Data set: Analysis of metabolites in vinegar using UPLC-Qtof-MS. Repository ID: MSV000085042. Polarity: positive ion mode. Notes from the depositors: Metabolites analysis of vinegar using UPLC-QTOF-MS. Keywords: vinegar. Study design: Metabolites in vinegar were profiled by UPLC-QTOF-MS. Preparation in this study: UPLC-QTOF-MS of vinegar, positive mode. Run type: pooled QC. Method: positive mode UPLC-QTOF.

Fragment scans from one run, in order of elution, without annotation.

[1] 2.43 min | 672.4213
(184.075,23);(489.357,10);(613.353,66);(650.445,94);(672.428,100)

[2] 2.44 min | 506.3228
(72.080,66);(90.089,4);(170.057,7);(244.106,3);(337.275,100);(365.271,44);(452.369,14);(461.110,7);(461.129,4);(488.321,7);(488.344,5)

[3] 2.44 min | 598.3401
(184.073,15);(206.045,100);(594.370,21)

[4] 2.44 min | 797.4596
(339.268,6);(357.280,100);(375.289,17);(405.169,18);(767.577,5);(785.594,22)

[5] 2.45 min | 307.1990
(89.073,9);(122.096,12);(126.089,4);(149.029,3);(164.106,3);(173.044,6);(174.057,5);(182.114,34);(212.241,6);(216.070,4);(230.245,12);(230.257,4);(246.091,5);(247.180,6);(257.259,100);(261.095,6)

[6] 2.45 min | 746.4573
(104.105,2);(184.072,42);(605.530,5);(640.335,2);(640.361,13);(645.408,2);(699.427,41);(699.472,6);(712.463,2);(728.484,1);(744.144,3);(746.463,100)

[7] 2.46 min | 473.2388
(80.946,62);(85.027,6);(415.287,7);(424.346,100);(437.264,96);(473.239,41)

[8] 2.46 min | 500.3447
(81.045,4);(107.966,98);(108.055,73);(195.002,5);(339.274,4);(415.282,100);(437.269,67);(464.267,4);(464.305,7);(473.236,16);(500.349,6)

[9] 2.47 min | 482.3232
(72.079,22);(85.028,7);(170.057,4);(313.275,43);(321.268,3);(365.282,3);(411.327,6);(424.345,100);(429.343,9);(464.282,6);(482.321,4)

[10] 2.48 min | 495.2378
(256.103,12);(313.277,67);(313.293,13);(321.257,9);(353.149,19);(364.186,24);(381.196,15);(395.204,100);(411.324,26);(424.330,21);(435.199,10);(439.193,26);(453.222,21);(454.218,48);(464.312,33);(482.341,11);(482.424,11);(495.233,22)

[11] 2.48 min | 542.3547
(86.095,14);(149.072,5);(150.066,100);(187.148,6);(395.207,9);(437.269,12);(483.250,17);(495.157,13)

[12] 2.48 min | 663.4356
(150.064,1);(184.074,46);(185.074,2);(425.345,2);(454.219,3);(495.256,4);(495.287,2);(551.329,16);(587.342,4);(607.370,4);(607.397,18);(646.404,15);(646.437,8);(663.430,100)

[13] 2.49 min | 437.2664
(85.028,18);(341.260,6);(341.277,10);(400.346,100);(437.268,28)

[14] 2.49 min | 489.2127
(96.921,100);(97.038,17);(124.997,12);(184.074,66);(211.097,29);(341.010,8);(391.280,22);(425.311,18);(453.243,64)

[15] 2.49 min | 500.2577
(107.966,77);(108.054,30);(415.282,100);(437.264,46);(464.284,15);(500.263,71)

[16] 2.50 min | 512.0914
(313.064,4);(315.057,3);(334.060,14);(336.063,100);(512.092,10)

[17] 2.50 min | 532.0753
(72.079,6);(139.050,76);(140.053,11);(313.058,9);(313.072,3);(329.215,5);(334.071,4);(336.059,100);(337.276,7);(356.058,10);(357.274,4);(357.298,6);(443.252,4);(461.270,6);(473.200,6);(479.286,4);(512.084,16)

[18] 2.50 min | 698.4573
(184.072,27);(222.098,4);(305.080,6);(341.133,3);(479.258,4);(532.231,7);(532.374,8);(537.338,7);(537.363,7);(569.329,7);(606.382,7);(621.434,8);(639.359,9);(639.395,9);(649.443,26);(653.425,6);(664.469,100);(698.450,44)

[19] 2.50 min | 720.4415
(184.073,100);(185.067,4);(328.102,14);(572.337,11);(585.333,19);(643.370,12);(661.367,8);(705.359,25);(705.430,17);(705.479,34);(705.549,21);(705.607,83)

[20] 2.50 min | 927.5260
(533.264,7);(535.233,100);(535.310,5);(811.473,5);(843.549,5);(855.522,14);(855.536,6);(872.501,5);(872.549,74)

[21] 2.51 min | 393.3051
(149.023,6);(150.028,4);(161.129,5);(175.149,6);(183.172,4);(185.131,4);(216.182,6);(240.235,100);(247.174,6);(290.247,11);(322.265,9);(335.319,16);(340.270,9);(340.292,5);(357.280,11);(358.285,66);(375.217,4);(393.309,8)

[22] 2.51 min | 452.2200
(85.028,9);(95.081,5);(104.051,5);(120.080,100);(146.063,7);(279.170,32);(280.119,4);(290.222,5);(321.131,11);(357.295,6);(399.299,4);(422.322,18)

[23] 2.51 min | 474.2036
(80.947,52);(85.030,5);(120.081,8);(188.074,3);(279.161,13);(315.122,3);(361.121,76);(416.291,19);(438.271,70);(438.311,9);(452.377,15);(474.209,100)

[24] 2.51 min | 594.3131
(86.099,6);(146.980,9);(177.115,5);(184.073,100);(201.929,6);(358.289,8);(389.275,10);(397.195,6);(411.254,22);(411.271,8);(501.344,5);(504.280,5);(513.254,9);(535.231,16);(535.251,49);(572.298,10);(572.334,26);(594.320,66)

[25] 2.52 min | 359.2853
(95.084,15);(107.085,11);(135.116,14);(147.117,12);(149.134,14);(161.134,11);(163.146,12);(175.150,12);(215.180,26);(217.187,11);(243.211,11);(247.168,24);(249.186,14);(261.184,13);(275.201,16);(339.273,14);(357.280,100);(359.289,45)

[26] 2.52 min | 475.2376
(80.947,3);(82.944,34);(191.145,3);(362.132,5);(393.300,4);(415.290,32);(431.321,4);(437.273,100);(439.282,4);(439.328,4);(457.350,9);(475.237,31)

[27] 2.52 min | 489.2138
(96.921,100);(97.037,15);(211.094,4);(277.215,11);(358.289,10);(437.254,26);(437.272,29);(453.220,4);(453.241,31);(475.259,3);(475.364,12)

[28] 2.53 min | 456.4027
(85.028,21);(207.143,3);(339.265,4);(357.284,15);(397.336,5);(398.326,36);(415.286,100)

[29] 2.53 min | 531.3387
(72.081,10);(73.081,3);(139.050,100);(281.182,4);(341.306,5);(342.304,13);(362.274,3);(415.257,3);(415.287,26);(442.251,6);(456.397,13);(469.320,3)

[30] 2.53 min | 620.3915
(72.081,1);(139.046,4);(184.072,46);(186.084,2);(268.105,2);(337.268,7);(340.130,2);(359.283,4);(395.177,8);(531.307,6);(531.330,3);(531.369,6);(602.339,11);(620.396,100)
